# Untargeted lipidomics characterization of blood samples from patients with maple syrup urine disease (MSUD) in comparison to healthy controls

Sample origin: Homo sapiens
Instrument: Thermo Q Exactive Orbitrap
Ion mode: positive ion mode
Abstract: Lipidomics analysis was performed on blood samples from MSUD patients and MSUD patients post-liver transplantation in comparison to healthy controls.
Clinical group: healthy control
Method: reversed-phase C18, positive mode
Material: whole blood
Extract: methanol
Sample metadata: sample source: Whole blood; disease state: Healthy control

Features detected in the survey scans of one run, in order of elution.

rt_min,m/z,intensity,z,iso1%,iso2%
0.49,317.115,7.2e4,-,-,-
0.49,428.037,5.4e4,-,-,-
0.49,516.272,5.1e4,-,-,-
0.49,467.168,5.1e4,-,-,-
0.49,272.018,4.6e4,-,-,-
0.49,614.162,4.5e4,-,-,-
0.49,283.094,4.3e4,-,-,-
0.49,297.134,4.3e4,-,-,-
0.49,331.152,4.0e4,-,-,-
0.49,532.245,3.9e4,-,-,-
0.49,307.083,3.7e4,-,-,-
0.49,356.279,3.6e4,-,-,-
0.49,442.353,3.6e4,-,-,-
0.49,277.084,3.5e4,-,-,-
0.49,234.082,3.0e4,-,-,-
0.49,317.136,2.4e4,-,-,-
0.49,134.045,2.2e4,-,-,-
0.49,323.126,2.1e4,-,-,-
0.49,293.151,2.1e4,-,-,-
0.49,349.008,2.0e4,-,-,-
0.49,148.116,1.9e4,-,-,-
0.51,476.277,2.5e5,1,24,-
0.51,266.967,2.4e5,-,-,-
0.51,351.099,1.3e5,1,23,-
0.51,492.272,1.2e5,1,26,-
0.51,570.246,1.1e5,1,38,-
0.51,403.188,1.1e5,1,30,-
0.51,341.070,1.0e5,-,-,-
0.51,562.314,7.8e4,1,34,-
0.51,353.079,7.5e4,-,-,-
0.51,267.099,4.9e4,-,-,-
0.51,255.099,3.7e4,-,-,-
0.51,430.244,3.5e4,-,-,-
0.51,411.269,2.8e4,-,-,-
0.51,275.125,2.8e4,-,-,-
0.51,431.206,2.4e4,-,-,-
0.51,337.105,2.4e4,-,-,-
0.51,367.152,2.3e4,-,-,-
0.51,241.155,2.2e4,-,-,-
0.51,287.126,2.1e4,-,-,-
0.54,867.371,2.8e5,1,51,22
0.54,502.316,2.0e5,1,34,-
0.54,488.300,8.0e4,-,-,-
0.54,343.295,7.4e4,-,-,-
0.54,576.307,5.3e4,-,-,-
0.54,460.268,5.0e4,-,-,-
0.54,226.110,4.6e4,-,-,-
0.54,341.004,4.5e4,-,-,-
0.54,158.040,4.1e4,-,-,-
0.54,309.110,3.8e4,-,-,-
0.54,349.018,3.8e4,-,-,-
0.54,516.332,3.7e4,-,-,-
0.54,500.300,3.4e4,-,-,-
0.54,358.295,3.4e4,-,-,-
0.54,157.046,3.4e4,-,-,-
0.54,327.120,3.3e4,-,-,-
0.54,542.288,2.9e4,-,-,-
0.54,235.077,2.7e4,-,-,-
0.54,379.224,2.6e4,-,-,-
0.56,381.251,1.9e5,-,-,-
0.56,449.230,1.3e5,1,27,-
0.56,322.993,9.6e4,-,-,-
0.56,231.099,6.2e4,-,-,-
0.56,269.079,2.5e4,-,-,-
0.56,309.182,2.3e4,-,-,-
0.56,169.038,1.7e4,-,-,-
0.58,500.277,2.1e5,1,28,-
0.58,346.010,7.7e4,-,-,-
0.58,352.225,6.4e4,-,-,-
0.58,312.159,4.8e4,-,-,-
0.58,526.293,4.1e4,-,-,-
0.58,271.227,3.3e4,-,-,-
0.58,195.102,3.1e4,-,-,-
0.58,431.316,3.0e4,-,-,-
0.58,311.089,2.1e4,-,-,-
0.58,365.136,2.1e4,-,-,-
0.58,307.227,2.0e4,-,-,-
0.58,221.154,1.7e4,-,-,-
0.60,295.227,3.2e5,1,20,-
0.60,233.079,3.2e5,-,-,-
0.60,538.351,1.9e5,1,27,-
0.60,367.238,1.9e5,-,-,-
0.60,445.246,1.4e5,1,24,-
0.60,333.183,1.3e5,1,22,-
0.60,404.220,1.0e5,-,-,-
0.60,434.208,9.6e4,-,-,-
0.60,189.052,8.3e4,-,-,-
0.60,244.103,7.4e4,-,-,-
0.60,227.106,6.6e4,-,-,-
0.60,381.110,5.9e4,-,-,-
0.60,357.182,5.6e4,-,-,-
0.60,460.283,5.3e4,-,-,-
0.60,560.334,4.6e4,-,-,-
0.60,315.084,4.1e4,-,-,-
0.60,190.003,4.0e4,-,-,-
0.60,202.129,3.9e4,-,-,-
0.60,183.098,3.4e4,-,-,-
0.60,355.165,3.2e4,-,-,-
0.60,371.138,3.0e4,-,-,-
0.60,429.204,2.9e4,-,-,-
0.60,261.110,2.8e4,-,-,-
0.60,373.154,2.8e4,-,-,-
0.60,235.169,2.5e4,-,-,-
0.60,247.094,2.4e4,-,-,-
0.60,243.119,2.4e4,-,-,-
0.60,301.141,2.3e4,-,-,-
0.60,239.068,2.2e4,-,-,-
0.60,287.089,2.2e4,-,-,-
0.60,143.055,1.9e4,-,-,-
0.60,363.193,1.9e4,-,-,-
0.60,209.154,1.5e4,-,-,-
0.62,405.204,2.9e5,1,24,-
0.62,437.194,2.2e5,-,-,-
0.62,496.304,2.2e5,1,30,-
0.62,277.216,2.1e5,1,20,-
0.62,478.293,2.0e5,1,25,-
0.62,546.321,1.8e5,1,30,-
0.62,281.138,1.3e5,-,-,-
0.62,158.165,7.9e4,-,-,-
0.62,206.078,7.5e4,-,-,-
0.62,202.093,7.4e4,-,-,-
0.62,474.298,6.7e4,-,-,-
0.62,185.082,5.5e4,-,-,-
0.62,537.166,4.9e4,-,-,-
0.62,166.052,4.9e4,-,-,-
0.62,337.274,4.8e4,-,-,-
0.62,397.201,3.9e4,-,-,-
0.62,140.068,3.8e4,-,-,-
0.62,551.145,3.2e4,-,-,-
0.62,373.323,2.4e4,-,-,-
0.62,534.260,2.3e4,-,-,-
0.62,242.124,2.2e4,-,-,-
0.62,142.035,1.9e4,-,-,-
0.62,204.114,1.4e4,-,-,-
0.64,494.288,1.3e5,1,27,-
0.64,414.300,6.8e4,-,-,-
0.64,518.288,5.7e4,-,-,-
0.64,467.183,4.5e4,-,-,-
0.64,135.081,2.8e4,-,-,-
0.64,535.171,2.4e4,-,-,-
0.64,146.165,1.3e4,-,-,-
0.67,378.241,2.2e5,1,19,-
0.67,957.486,4.7e4,-,-,-
0.67,370.295,4.5e4,-,-,-
0.69,524.372,1.3e5,1,30,-
0.69,509.336,1.0e5,-,-,-
0.69,480.309,9.0e4,1,28,-
0.69,303.232,8.2e4,1,21,-
0.69,283.122,3.8e4,-,-,-
0.69,359.197,3.2e4,-,-,-
0.69,369.183,2.8e4,-,-,-
0.69,502.292,2.1e4,-,-,-
0.69,351.253,2.0e4,-,-,-
0.71,223.064,1.7e5,-,-,-
0.71,414.337,1.6e5,1,27,-
0.71,528.309,7.5e4,1,30,-
0.71,407.220,6.0e4,-,-,-
0.71,544.304,4.0e4,-,-,-
0.71,522.356,3.7e4,-,-,-
0.71,352.248,3.0e4,-,-,-
0.71,309.206,2.1e4,-,-,-
0.71,224.063,2.0e4,-,-,-
0.71,333.243,1.8e4,-,-,-
0.73,987.460,8.6e4,1,60,-
0.73,915.439,3.0e4,-,-,-
0.73,572.337,2.8e4,-,-,-
0.73,169.123,1.9e4,-,-,-
0.73,1043.487,1.6e4,-,-,-
0.75,957.450,7.0e4,1,47,-
0.75,464.314,4.0e4,-,-,-
0.75,973.445,3.7e4,-,-,-
0.75,943.432,2.9e4,-,-,-
0.75,1015.492,2.6e4,-,-,-
0.75,221.123,1.9e4,-,-,-
0.78,297.243,3.6e5,1,20,-
0.78,279.232,2.1e5,1,21,-
0.78,335.199,1.4e5,1,22,-
0.78,319.225,9.5e4,-,-,-
0.78,251.237,7.7e4,-,-,-
0.78,183.138,6.8e4,-,-,-
0.78,339.290,6.7e4,1,22,-
0.78,384.275,5.7e4,-,-,-
0.78,331.227,4.4e4,-,-,-
0.78,1013.549,4.1e4,-,-,-
0.78,263.237,3.6e4,-,-,-
0.78,969.524,3.4e4,-,-,-
0.78,752.110,2.1e4,-,-,-
0.78,396.311,2.0e4,-,-,-
0.78,181.086,1.7e4,-,-,-
0.78,209.117,1.3e4,-,-,-
0.80,462.298,2.3e5,1,26,-
0.80,714.154,1.4e5,1,42,15
0.80,349.238,9.7e4,1,17,-
0.80,359.222,6.5e4,1,33,-
0.80,183.062,5.0e4,-,-,-
0.80,397.178,4.4e4,-,-,-
0.80,699.184,4.2e4,-,-,-
0.80,389.230,3.6e4,-,-,-
0.80,373.121,3.4e4,-,-,-
0.80,425.301,3.3e4,-,-,-
